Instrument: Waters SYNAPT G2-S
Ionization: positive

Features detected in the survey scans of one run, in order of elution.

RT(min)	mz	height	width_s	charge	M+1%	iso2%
6.41	388.254	4.3e2	8	-	-	-
6.42	102.969	2.3e2	13	-	-	-
6.42	157.975	2.0e2	16	-	-	-
6.42	157.042	1.4e2	9	-	-	-
6.43	354.237	2.3e2	6	-	-	-
6.43	154.979	1.9e2	6	-	-	-
6.43	170.096	1.4e2	7	-	-	-
6.43	161.097	1.3e2	5	-	-	-
6.44	171.152	2.9e2	11	-	-	-
6.45	128.954	3.5e2	2	-	-	-
6.45	101.009	1.3e2	7	-	-	-
6.46	312.229	3.2e2	5	-	-	-
6.46	198.978	1.3e2	6	-	-	-
6.47	393.208	1.9e2	9	-	-	-
6.47	215.123	1.0e2	6	-	-	-
6.48	271.201	2.9e2	8	-	-	-
6.48	179.107	2.4e2	3	-	-	-
6.48	759.231	2.1e2	5	-	-	-
6.48	133.087	1.9e2	10	-	-	-
6.48	158.012	1.8e2	12	-	-	-
6.52	111.092	3.3e2	6	-	-	-
6.52	83.999	2.5e2	5	-	-	-
6.52	210.111	1.8e2	9	-	-	-
6.54	287.082	2.5e2	16	-	-	-
6.54	149.024	2.4e2	9	-	-	-
6.54	872.141	2.3e2	7	-	-	-
6.54	182.191	1.6e2	11	-	-	-
6.54	380.119	1.4e2	12	-	-	-
6.54	339.225	9.5e1	5	-	-	-
6.55	436.577	2.9e2	9	-	-	-
6.55	142.034	1.6e2	8	-	-	-
6.55	132.102	1.4e2	8	-	-	-
6.56	341.092	1.6e2	7	-	-	-
6.56	172.941	1.4e2	4	-	-	-
6.56	281.097	8.2e1	7	-	-	-
6.57	508.004	4.3e2	8	-	-	-
6.57	170.129	3.2e2	4	-	-	-
6.57	136.932	1.5e2	14	-	-	-
6.58	365.103	3.1e2	10	-	-	-
6.58	852.184	2.0e2	6	-	-	-
6.58	262.985	1.3e2	5	-	-	-
6.59	426.574	3.5e2	4	-	-	-
6.59	426.594	2.6e2	8	-	-	-
6.59	528.363	1.3e2	3	-	-	-
6.61	161.096	1.7e2	6	-	-	-
6.61	219.058	1.3e2	4	-	-	-
6.62	157.042	1.6e2	9	-	-	-
6.63	149.075	4.2e2	4	-	-	-
6.63	261.127	2.4e2	10	-	-	-
6.64	171.149	3.4e2	5	-	-	-
6.64	172.944	1.6e2	9	-	-	-
6.64	242.949	9.3e1	6	-	-	-
6.65	387.142	2.6e2	10	-	-	-
6.65	363.159	2.3e2	6	-	-	-
6.65	187.125	1.0e2	6	-	-	-
6.66	388.253	3.4e2	4	-	-	-
6.66	402.118	2.9e2	7	-	-	-
6.66	366.141	1.6e2	12	-	-	-
6.67	149.023	1.6e2	2	-	-	-
6.69	759.223	3.5e2	8	-	-	-
6.69	769.122	2.6e2	20	-	-	-
6.69	157.975	2.1e2	11	-	-	-
6.69	126.022	1.8e2	11	-	-	-
6.73	197.127	2.9e2	5	-	-	-
6.73	122.061	2.2e2	8	-	-	-
6.73	338.968	1.7e2	9	-	-	-
6.74	437.229	2.2e2	3	-	-	-
6.74	512.196	1.5e2	6	-	-	-
6.74	193.134	1.2e2	11	-	-	-
6.75	150.114	3.6e2	4	-	-	-
6.75	182.189	3.2e2	2	-	-	-
6.75	853.177	7.9e1	6	-	-	-
6.76	142.035	2.8e2	2	-	-	-
6.76	183.116	1.8e2	4	-	-	-
6.76	276.053	1.8e2	11	-	-	-
6.76	161.096	1.5e2	4	-	-	-
6.76	517.694	4.1e2	5	-	-	-
6.76	240.989	3.8e2	3	-	-	-
6.76	886.158	3.6e2	8	-	-	-
6.76	769.131	1.6e2	4	-	-	-
6.76	210.112	1.6e2	19	-	-	-
6.76	365.104	1.6e2	4	-	-	-
6.77	380.119	2.3e2	8	-	-	-
6.77	195.121	1.2e2	5	-	-	-
6.78	507.997	4.2e2	4	-	-	-
6.78	214.951	1.6e2	4	-	-	-
6.79	437.236	1.3e2	6	-	-	-
6.80	759.232	3.4e2	4	-	-	-
6.80	99.979	2.7e2	4	-	-	-
6.81	508.005	4.2e2	4	-	-	-
6.81	886.169	2.7e2	8	-	-	-
6.81	172.944	1.4e2	3	-	-	-
6.82	149.023	2.4e2	7	-	-	-
6.82	102.969	1.5e2	4	-	-	-
6.83	301.073	1.8e2	4	-	-	-
6.83	139.123	1.4e2	4	-	-	-
6.83	132.103	8.7e1	4	-	-	-
6.84	385.564	1.8e2	3	-	-	-
6.85	380.116	2.3e2	4	-	-	-
6.85	157.044	1.7e2	3	-	-	-
6.85	385.071	1.3e2	6	-	-	-
6.86	517.688	3.4e2	3	-	-	-
6.86	385.064	1.9e2	3	-	-	-
6.87	365.106	2.2e2	10	-	-	-
6.87	59.060	1.9e2	3	-	-	-
6.87	113.951	1.2e2	3	-	-	-
6.88	240.986	2.0e2	7	-	-	-
6.89	261.127	3.4e2	3	-	-	-
6.89	459.280	3.0e2	7	-	-	-
6.90	367.259	1.5e2	5	-	-	-
6.91	170.131	2.2e2	12	-	-	-
6.91	271.204	1.4e2	9	-	-	-
6.91	195.119	9.2e1	6	-	-	-
6.94	171.150	3.7e2	18	-	-	-
6.94	341.094	1.2e2	7	-	-	-
6.95	187.144	2.3e2	13	-	-	-
6.95	149.074	1.8e2	13	-	-	-
6.95	410.024	1.4e2	7	-	-	-
6.96	204.084	1.5e2	7	-	-	-
6.96	613.307	1.0e2	7	-	-	-
6.97	214.954	2.8e2	6	-	-	-
6.97	403.538	1.7e2	3	-	-	-
6.97	481.262	1.5e2	10	-	-	-
6.97	325.166	1.0e2	5	-	-	-
6.98	366.139	4.0e2	16	-	-	-
6.98	345.149	3.3e2	7	-	-	-
6.98	327.202	1.1e2	3	-	-	-
7.01	84.995	1.5e2	4	-	-	-
7.02	102.969	2.7e2	25	-	-	-
7.03	150.112	4.2e2	3	-	-	-
7.03	139.124	1.9e2	6	-	-	-
7.05	125.026	2.5e2	27	-	-	-
7.06	159.059	2.6e2	7	-	-	-
7.06	341.093	1.8e2	11	-	-	-
7.06	365.101	1.4e2	7	-	-	-
7.06	673.229	1.4e2	5	-	-	-
7.08	261.127	2.9e2	3	-	-	-
7.08	338.967	2.0e2	11	-	-	-
7.09	525.286	1.6e2	8	-	-	-
7.09	182.191	3.7e2	5	-	-	-
7.09	769.122	2.6e2	13	-	-	-
7.09	503.305	1.8e2	4	-	-	-
7.10	521.341	2.1e2	2	-	-	-
7.11	214.952	2.1e2	12	-	-	-
7.12	128.954	4.0e2	6	-	-	-
7.12	380.120	3.0e2	8	-	-	-
7.12	459.281	1.7e2	6	-	-	-
7.16	157.975	2.2e2	18	-	-	-
7.19	441.208	3.2e2	6	-	-	-
7.19	240.988	1.8e2	6	-	-	-
7.21	415.253	1.7e2	12	-	-	-
7.22	476.311	3.0e2	12	-	-	-
7.22	426.577	1.9e2	4	-	-	-
7.23	577.238	2.4e2	4	-	-	-
7.24	565.364	2.8e2	4	-	-	-
7.24	210.111	2.0e2	6	-	-	-
7.26	187.146	2.4e2	10	-	-	-
7.26	126.023	2.0e2	5	-	-	-
7.27	252.156	3.4e2	3	-	-	-
7.29	275.049	1.6e2	4	-	-	-
7.30	609.393	2.5e2	12	-	-	-
7.30	769.131	2.3e2	7	-	-	-
7.31	564.364	3.6e2	3	-	-	-
7.31	518.197	1.9e2	4	-	-	-
7.32	182.191	3.2e2	11	-	-	-
7.33	395.250	1.7e2	5	-	-	-
7.33	182.154	2.2e2	8	-	-	-
7.37	608.389	3.7e2	5	-	-	-
7.37	433.603	3.4e2	5	-	-	-
7.37	99.979	2.1e2	6	-	-	-
7.39	759.234	2.9e2	8	-	-	-
7.39	583.196	1.8e2	7	-	-	-
7.40	171.150	3.9e2	14	-	-	-
7.40	125.026	2.8e2	13	-	-	-
7.40	338.965	1.4e2	5	-	-	-
7.41	790.104	4.2e2	4	-	-	-
7.41	380.121	3.3e2	4	-	-	-
7.41	415.215	2.7e2	5	-	-	-
7.41	139.123	2.1e2	20	-	-	-
7.42	236.168	4.0e2	6	-	-	-
7.43	128.953	2.7e2	7	-	-	-
7.44	413.198	2.1e2	8	-	-	-
7.44	508.002	3.6e2	9	-	-	-
7.44	517.698	2.6e2	3	-	-	-
7.44	240.988	2.4e2	12	-	-	-
7.45	199.181	2.9e2	5	-	-	-
7.46	1006.494	4.4e2	8	-	-	-
7.46	159.058	2.4e2	11	-	-	-
7.47	445.312	3.7e2	4	-	-	-
7.50	652.408	3.0e2	5	-	-	-
7.51	975.495	2.2e2	3	-	-	-
7.52	740.463	3.6e2	8	-	-	-
7.53	1000.480	4.3e2	9	-	-	-
7.53	157.044	2.5e2	16	-	-	-
7.54	341.093	3.1e2	8	-	-	-
7.54	380.117	2.5e2	11	-	-	-
7.60	1000.831	3.4e2	6	-	-	-
7.60	261.128	2.5e2	8	-	-	-
7.61	273.168	3.1e2	4	-	-	-
7.61	415.213	3.0e2	8	-	-	-
